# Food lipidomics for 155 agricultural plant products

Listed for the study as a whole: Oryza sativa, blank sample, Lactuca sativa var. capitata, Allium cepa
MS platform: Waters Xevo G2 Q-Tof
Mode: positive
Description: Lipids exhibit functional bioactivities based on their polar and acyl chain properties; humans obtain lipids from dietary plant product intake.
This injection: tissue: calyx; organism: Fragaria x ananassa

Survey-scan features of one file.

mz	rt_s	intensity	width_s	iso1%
959.769	467	4.5e2	14	-
920.761	469	2.0e3	11	-
493.532	469	1.7e3	10	-
657.616	469	1.1e3	5	-
170.130	469	9.4e2	45	-
259.244	471	1.3e3	10	-
177.166	471	1.2e3	12	-
639.642	471	1.1e3	9	-
231.214	471	1.0e3	9	-
810.712	471	9.6e2	15	-
217.197	471	9.1e2	10	-
822.715	471	5.0e2	7	-
1021.861	471	3.3e2	12	-
1022.882	473	1.2e3	9	-
807.705	473	8.8e2	7	-
949.799	473	7.7e2	16	-
771.699	473	5.2e2	10	-
1053.857	473	4.5e2	18	-
128.110	473	4.2e2	36	-
649.649	473	3.8e2	9	-
979.776	473	3.7e2	23	-
795.712	475	1.1e3	18	-
745.591	476	1.7e3	14	74
987.834	476	1.3e3	18	-
885.765	476	1.1e3	10	58
1078.885	476	7.4e2	15	-
873.579	476	6.9e2	13	-
1040.875	476	5.7e2	8	-
1077.889	476	5.6e2	11	-
663.648	476	4.3e2	13	-
986.837	477	1.9e3	12	73
914.801	477	1.4e3	6	-
1001.841	477	1.3e3	8	49
1063.883	477	7.4e2	10	-
125.107	477	5.9e2	13	-
985.818	477	4.4e2	16	-
980.820	477	3.5e2	16	-
951.817	477	3.4e2	18	-
1062.900	479	9.6e2	10	-
833.751	479	7.3e2	6	-
654.639	479	4.4e2	7	-
1165.010	479	4.0e2	8	-
910.779	479	1.8e3	14	-
1038.880	479	1.6e3	17	31
670.620	479	1.3e3	8	-
1013.843	479	1.3e3	7	-
876.733	479	1.1e3	6	-
917.703	479	1.0e3	7	-
832.733	479	9.8e2	9	-
139.124	479	5.6e2	10	-
1014.832	479	5.2e2	7	-
1012.852	480	1.6e3	11	-
795.728	480	1.3e3	11	-
1026.864	480	8.3e2	11	84
992.858	480	7.9e2	17	-
952.832	480	6.4e2	7	66
1008.838	480	5.7e2	7	-
902.754	481	7.9e2	8	-
663.663	481	6.8e2	8	-
1014.881	481	3.7e2	8	-
822.758	481	3.5e2	6	-
766.655	482	1.4e3	8	-
190.955	482	8.4e2	5	-
391.273	482	6.9e2	8	-
796.709	482	5.1e2	7	-
1009.864	482	4.2e2	6	-
722.710	482	3.4e2	6	-
991.847	483	1.8e3	7	-
1128.320	483	1.6e3	6	90
858.755	483	1.5e3	9	-
821.823	483	1.5e3	10	50
129.105	483	4.5e2	4	-
199.175	483	3.5e2	6	-
822.842	483	6.5e2	7	-
111.093	483	4.1e2	13	-
712.501	483	4.0e2	10	-
774.697	484	8.7e2	5	-
1005.866	484	8.5e2	8	-
969.777	484	7.8e2	5	-
954.821	484	4.5e2	5	-
959.807	484	4.4e2	6	-
1004.833	486	7.2e2	7	-
949.779	486	6.4e2	5	-
686.650	486	5.5e2	12	-
824.763	486	4.8e2	10	-
1033.862	486	4.7e2	8	-
338.338	486	4.4e2	7	-
975.795	487	1.6e3	6	70
941.828	487	7.5e2	7	-
719.688	487	6.6e2	6	-
705.621	487	6.4e2	11	-
1078.901	487	4.6e2	15	-
538.440	487	3.8e2	14	-
752.776	488	1.8e3	5	35
724.692	488	1.5e3	8	-
666.628	488	1.0e3	8	-
723.663	488	7.9e2	5	-
774.735	488	4.0e2	14	-
784.747	488	3.4e2	8	-
151.123	488	3.4e2	18	-
